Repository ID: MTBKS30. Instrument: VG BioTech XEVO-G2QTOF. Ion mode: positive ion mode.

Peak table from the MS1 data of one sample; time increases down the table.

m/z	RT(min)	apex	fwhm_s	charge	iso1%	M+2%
158.958	8.30	3.2e2	4	-	-	-
110.021	8.30	2.8e2	5	-	-	-
279.237	8.30	1.3e2	5	-	-	-
186.981	8.30	2.3e2	3	-	-	-
156.991	8.30	1.8e2	5	-	-	-
131.534	8.30	1.4e2	4	-	-	-
353.201	8.30	1.1e2	2	-	-	-
195.992	8.31	1.9e2	3	-	-	-
293.212	8.31	1.2e2	4	-	-	-
493.235	8.31	1.2e2	2	-	-	-
420.266	8.32	1.5e2	4	-	-	-
419.252	8.32	2.7e2	1	-	-	-
112.522	8.32	2.3e2	1	-	-	-
498.322	8.32	1.2e2	3	-	-	-
608.285	8.33	1.7e2	5	-	-	-
224.166	8.33	1.5e2	7	-	-	-
437.281	8.33	1.3e2	3	-	-	-
295.225	8.33	1.8e2	2	-	-	-
297.238	8.33	1.5e2	2	-	-	-
148.061	8.33	1.5e2	2	-	-	-
158.963	8.34	2.9e2	4	-	-	-
437.265	8.34	2.6e2	4	-	-	-
148.057	8.34	1.6e2	7	-	-	-
279.226	8.34	1.2e2	3	-	-	-
142.122	8.34	3.4e2	5	-	-	-
500.338	8.34	3.0e2	2	-	-	-
195.996	8.34	1.4e2	2	-	-	-
182.982	8.34	1.2e2	3	-	-	-
186.985	8.34	1.8e2	3	-	-	-
151.033	8.35	1.6e2	1	-	-	-
163.039	8.35	1.5e2	3	-	-	-
335.204	8.35	1.5e2	2	-	-	-
199.170	8.35	2.1e2	2	-	-	-
184.985	8.36	4.1e2	2	-	-	-
111.519	8.36	2.9e2	1	-	-	-
493.240	8.36	2.2e2	1	-	-	-
498.326	8.36	1.3e2	2	-	-	-
130.967	8.36	1.6e2	2	-	-	-
453.274	8.36	1.4e2	2	-	-	-
297.243	8.37	2.5e2	6	-	-	-
419.269	8.37	1.9e2	2	-	-	-
437.273	8.37	1.3e2	2	-	-	-
261.221	8.38	2.9e2	2	-	-	-
368.151	8.38	2.4e2	2	2	36	-
186.980	8.38	2.0e2	2	-	-	-
158.959	8.38	3.0e2	4	-	-	-
267.172	8.38	3.6e2	2	-	-	-
149.928	8.38	1.8e2	2	-	-	-
449.226	8.38	1.4e2	1	-	-	-
350.170	8.39	1.8e2	1	-	-	-
169.090	8.39	1.6e2	2	-	-	-
101.070	8.39	1.5e2	2	-	-	-
335.200	8.39	1.3e2	2	-	-	-
131.532	8.39	1.2e2	2	-	-	-
135.117	8.40	1.6e2	1	-	-	-
354.275	8.40	3.4e2	1	-	-	-
367.151	8.40	3.2e2	1	-	-	-
91.504	8.40	1.8e2	3	-	-	-
171.150	8.40	1.4e2	3	-	-	-
453.260	8.40	1.4e2	5	-	-	-
227.203	8.41	1.4e2	6	-	-	-
151.035	8.41	1.5e2	3	-	-	-
195.991	8.41	1.5e2	1	-	-	-
715.317	8.41	1.1e2	2	-	-	-
279.232	8.42	2.4e2	3	-	-	-
367.653	8.42	1.5e2	1	-	-	-
188.962	8.42	1.4e2	2	-	-	-
297.238	8.42	1.2e2	2	-	-	-
112.522	8.42	1.4e2	1	-	-	-
295.224	8.43	1.5e2	5	-	-	-
148.058	8.43	1.5e2	5	-	-	-
169.087	8.43	3.0e2	3	-	-	-
131.532	8.43	1.5e2	1	-	-	-
147.932	8.43	1.2e2	4	-	-	-
110.020	8.45	2.6e2	4	-	-	-
186.983	8.45	1.9e2	5	-	-	-
224.164	8.45	1.8e2	6	-	-	-
184.985	8.47	4.9e2	9	-	-	-
281.251	8.47	3.4e2	3	-	-	-
139.987	8.47	3.2e2	5	-	-	-
279.226	8.47	1.5e2	4	-	-	-
149.932	8.47	1.5e2	6	-	-	-
297.249	8.47	1.5e2	4	-	-	-
499.325	8.47	1.3e2	3	-	-	-
171.154	8.47	1.3e2	4	-	-	-
140.996	8.47	1.2e2	5	-	-	-
441.306	8.48	1.1e2	3	-	-	-
90.505	8.48	4.0e2	8	-	-	-
417.236	8.48	2.2e2	2	-	-	-
213.184	8.48	1.6e2	3	-	-	-
608.283	8.48	1.4e2	1	-	-	-
417.242	8.48	4.6e2	4	-	-	-
147.929	8.48	1.6e2	2	-	-	-
342.298	8.48	1.4e2	3	-	-	-
223.984	8.48	1.2e2	2	-	-	-
476.287	8.49	3.1e2	3	-	-	-
112.518	8.49	2.7e2	3	-	-	-
158.962	8.49	2.7e2	6	-	-	-
148.061	8.49	1.5e2	3	-	-	-
199.167	8.49	1.3e2	1	-	-	-
94.045	8.49	1.8e2	1	-	-	-
435.264	8.49	1.2e2	4	-	-	-
297.244	8.50	2.4e2	5	-	-	-
453.266	8.50	1.3e2	5	-	-	-
476.268	8.50	2.4e2	2	-	-	-
169.084	8.50	2.3e2	5	-	-	-
295.220	8.50	1.5e2	2	-	-	-
182.959	8.50	1.4e2	3	-	-	-
335.193	8.50	1.3e2	6	-	-	-
142.118	8.50	3.7e2	2	-	-	-
451.246	8.50	2.5e2	5	-	-	-
470.293	8.50	2.2e2	2	-	-	-
213.148	8.50	2.1e2	3	-	-	-
102.034	8.50	1.9e2	1	-	-	-
608.292	8.50	1.5e2	1	-	-	-
197.191	8.51	1.1e2	3	-	-	-
267.173	8.52	1.2e2	3	-	-	-
564.398	8.53	2.2e2	2	-	-	-
148.059	8.53	1.1e2	3	-	-	-
519.339	8.53	3.1e2	2	-	-	-
90.501	8.53	2.1e2	5	-	-	-
181.123	8.53	1.7e2	3	-	-	-
279.233	8.54	2.5e2	3	-	-	-
519.316	8.54	2.0e2	2	1	52	-
223.994	8.54	1.4e2	3	-	-	-
224.167	8.54	1.7e2	5	-	-	-
190.958	8.54	1.5e2	4	-	-	-
131.533	8.54	1.4e2	8	-	-	-
223.989	8.55	1.9e2	4	-	-	-
611.164	8.55	1.3e2	1	-	-	-
130.964	8.55	1.2e2	2	-	-	-
184.988	8.56	4.4e2	3	-	-	-
519.322	8.56	2.0e2	1	-	-	-
141.984	8.56	1.6e2	9	-	-	-
342.294	8.56	1.2e2	2	-	-	-
156.991	8.57	1.6e2	2	-	-	-
169.087	8.57	2.5e2	5	-	-	-
224.163	8.57	2.4e2	3	-	-	-
279.228	8.58	2.5e2	2	-	-	-
564.419	8.58	1.3e2	2	-	-	-
213.185	8.58	1.5e2	5	-	-	-
335.204	8.58	1.4e2	3	-	-	-
139.988	8.58	3.3e2	5	-	-	-
182.959	8.58	1.2e2	2	-	-	-
163.039	8.59	1.9e2	1	-	-	-
165.985	8.59	1.4e2	2	-	-	-
156.987	8.59	1.3e2	2	-	-	-
281.248	8.59	2.5e2	2	-	-	-
167.998	8.59	1.3e2	1	-	-	-
186.981	8.60	2.5e2	5	-	-	-
158.957	8.60	1.8e2	1	-	-	-
169.977	8.60	1.3e2	4	-	-	-
153.129	8.60	1.2e2	3	-	-	-
113.014	8.61	1.4e2	3	-	-	-
297.243	8.61	2.3e2	3	-	-	-
279.237	8.61	1.8e2	3	-	-	-
186.955	8.61	1.3e2	5	-	-	-
293.212	8.61	2.5e2	2	-	-	-
295.225	8.61	1.5e2	5	-	-	-
142.123	8.64	4.6e2	6	-	-	-
190.956	8.64	1.6e2	3	-	-	-
113.017	8.65	3.0e2	5	-	-	-
281.249	8.66	1.7e2	1	-	-	-
131.534	8.66	2.2e2	5	-	-	-
293.205	8.66	1.9e2	1	-	-	-
437.277	8.66	1.9e2	2	-	-	-
158.985	8.66	1.6e2	2	-	-	-
147.929	8.66	1.5e2	2	-	-	-
293.215	8.66	1.2e2	2	-	-	-
102.034	8.66	1.1e2	3	-	-	-
279.227	8.67	1.5e2	2	-	-	-
127.039	8.67	1.2e2	4	-	-	-
381.078	8.67	1.5e2	3	-	-	-
223.984	8.67	1.4e2	4	-	-	-
149.932	8.67	1.1e2	4	-	-	-
184.985	8.68	6.0e2	9	-	-	-
493.232	8.68	2.5e2	4	-	-	-
279.231	8.68	2.5e2	7	-	-	-
125.096	8.68	1.2e2	5	-	-	-
297.249	8.68	1.4e2	3	-	-	-
188.955	8.68	1.7e2	2	-	-	-
329.249	8.68	1.4e2	2	-	-	-
608.301	8.68	1.2e2	2	-	-	-
169.083	8.69	2.0e2	3	-	-	-
223.990	8.69	1.8e2	2	-	-	-
112.516	8.69	1.4e2	5	-	-	-
267.172	8.69	1.7e2	3	-	-	-
469.257	8.69	1.3e2	3	-	-	-
111.521	8.70	4.5e2	3	-	-	-
472.311	8.70	2.5e2	3	-	-	-
186.979	8.70	2.0e2	3	-	-	-
148.059	8.70	1.9e2	3	-	-	-
169.092	8.70	1.6e2	2	-	-	-
90.501	8.70	1.6e2	3	-	-	-
437.276	8.70	3.3e2	2	-	-	-
131.535	8.70	1.6e2	3	-	-	-
186.982	8.70	2.0e2	2	-	-	-
500.339	8.70	1.7e2	1	-	-	-
438.272	8.71	1.5e2	3	-	-	-
493.241	8.71	1.2e2	3	-	-	-
